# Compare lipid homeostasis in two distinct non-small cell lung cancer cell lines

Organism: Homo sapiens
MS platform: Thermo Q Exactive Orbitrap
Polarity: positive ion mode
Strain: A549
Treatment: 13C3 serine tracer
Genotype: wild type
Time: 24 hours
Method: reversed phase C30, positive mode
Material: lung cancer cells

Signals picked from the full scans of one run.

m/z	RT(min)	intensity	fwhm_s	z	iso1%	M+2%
688.663	22.84	4.2e5	15	-	-	-
1942.519	22.84	3.9e5	6	1	161	-
1021.761	22.84	3.8e5	26	-	-	-
972.803	22.84	3.7e5	6	1	79	-
1015.920	22.84	2.7e5	29	-	-	-
1278.167	22.84	1.9e5	5	-	-	-
817.722	22.84	1.8e5	22	-	-	-
273.097	22.84	1.8e5	15	-	-	-
787.710	22.84	1.7e5	10	-	-	-
830.771	22.86	2.6e5	10	-	-	-
896.770	22.87	8.5e5	9	-	-	-
922.787	22.87	8.3e5	10	-	-	-
995.742	22.87	2.8e5	14	-	-	-
1068.833	22.87	2.4e5	39	-	-	-
356.228	22.87	1.8e5	7	-	-	-
400.254	22.87	1.8e5	19	-	-	-
925.805	22.89	2.9e5	13	-	-	-
945.727	22.91	2.3e5	6	-	-	-
924.800	22.93	5.3e5	16	-	-	-
897.774	22.93	4.7e5	15	-	-	-
646.633	22.93	3.0e5	27	-	-	-
1008.963	22.93	2.5e5	5	-	-	-
437.345	22.93	2.4e5	41	-	-	-
941.855	22.93	1.8e5	15	-	-	-
849.774	22.94	7.4e5	13	1	52	-
918.708	22.94	5.1e5	9	1	60	80
870.755	22.94	3.3e5	5	1	75	-
773.727	22.94	3.0e5	5	-	-	-
892.693	22.94	3.0e5	6	1	65	76
789.613	22.94	2.2e5	7	-	-	-
715.599	22.94	2.2e5	18	-	-	-
1020.757	22.94	2.0e5	12	-	-	-
825.695	22.94	1.7e5	14	-	-	-
1022.760	22.96	3.1e5	29	-	-	-
944.723	22.96	2.5e5	16	-	-	-
651.667	22.96	2.3e5	22	-	-	-
799.740	22.96	2.0e5	28	-	-	-
946.737	22.99	3.2e5	9	-	-	-
1022.833	22.99	2.1e5	14	-	-	-
757.700	22.99	2.0e5	7	-	-	-
1048.782	22.99	1.9e5	10	1	90	-
695.694	23.00	2.4e5	18	-	-	-
959.949	23.00	2.1e5	6	-	-	-
975.761	23.00	2.1e5	11	-	-	-
694.718	23.00	2.0e5	20	-	-	-
982.818	23.01	1.8e5	10	-	-	-
979.917	23.03	7.8e5	8	1	78	28
1024.977	23.03	5.3e5	9	1	70	-
994.740	23.03	3.3e5	18	-	-	-
1098.879	23.03	2.4e5	22	-	-	-
901.804	23.03	2.0e5	9	-	-	-
998.836	23.04	5.1e5	15	1	42	49
947.745	23.04	4.9e5	15	1	78	58
1007.865	23.04	2.2e5	8	-	-	-
422.254	23.04	1.9e5	35	-	-	-
740.601	23.06	2.7e5	66	-	-	-
783.727	23.06	2.3e5	10	-	-	-
811.757	23.06	2.1e5	4	-	-	-
293.175	23.06	1.8e5	57	-	-	-
1032.833	23.06	1.8e5	8	-	-	-
634.641	23.07	4.0e5	6	-	-	-
632.634	23.07	3.6e5	8	-	-	-
973.760	23.07	3.1e5	17	1	58	-
975.821	23.07	2.6e5	21	-	-	-
633.637	23.07	2.4e5	6	-	-	-
645.628	23.10	7.2e5	3	-	-	-
752.713	23.10	4.4e5	5	1	42	-
577.448	23.10	3.1e5	14	-	-	-
356.227	23.10	3.0e5	5	-	-	-
761.729	23.10	2.4e5	7	-	-	-
710.518	23.10	2.2e5	9	-	-	-
609.593	23.10	2.0e5	15	-	-	-
784.730	23.10	1.8e5	5	-	-	-
966.789	23.10	1.8e5	6	-	-	-
931.917	23.10	1.8e5	5	-	-	-
974.819	23.11	3.7e5	22	-	-	-
962.819	23.11	2.9e5	6	-	-	-
1140.860	23.11	2.4e5	9	1	82	-
1114.842	23.11	2.3e5	47	-	-	-
695.643	23.11	2.2e5	24	-	-	-
830.770	23.11	2.0e5	20	-	-	-
1116.860	23.11	1.9e5	21	-	-	-
1313.195	23.11	1.8e5	6	-	-	-
994.819	23.13	7.7e5	18	1	70	-
834.756	23.13	5.1e5	17	-	-	-
927.742	23.13	4.0e5	9	1	93	-
936.803	23.13	3.8e5	7	1	87	-
901.727	23.13	3.7e5	5	1	73	-
1042.756	23.13	3.4e5	6	-	-	-
1040.757	23.13	3.0e5	8	-	-	-
921.730	23.13	2.9e5	11	-	-	-
837.773	23.13	2.9e5	13	-	-	-
1068.777	23.13	2.8e5	9	1	53	-
910.786	23.13	2.8e5	9	-	-	-
964.834	23.13	2.6e5	9	-	-	-
1066.774	23.13	2.2e5	8	-	-	-
727.645	23.13	1.8e5	5	-	-	-
372.319	23.13	1.8e5	18	-	-	-
997.839	23.14	6.8e5	17	-	-	-
705.585	23.14	2.5e5	9	-	-	-
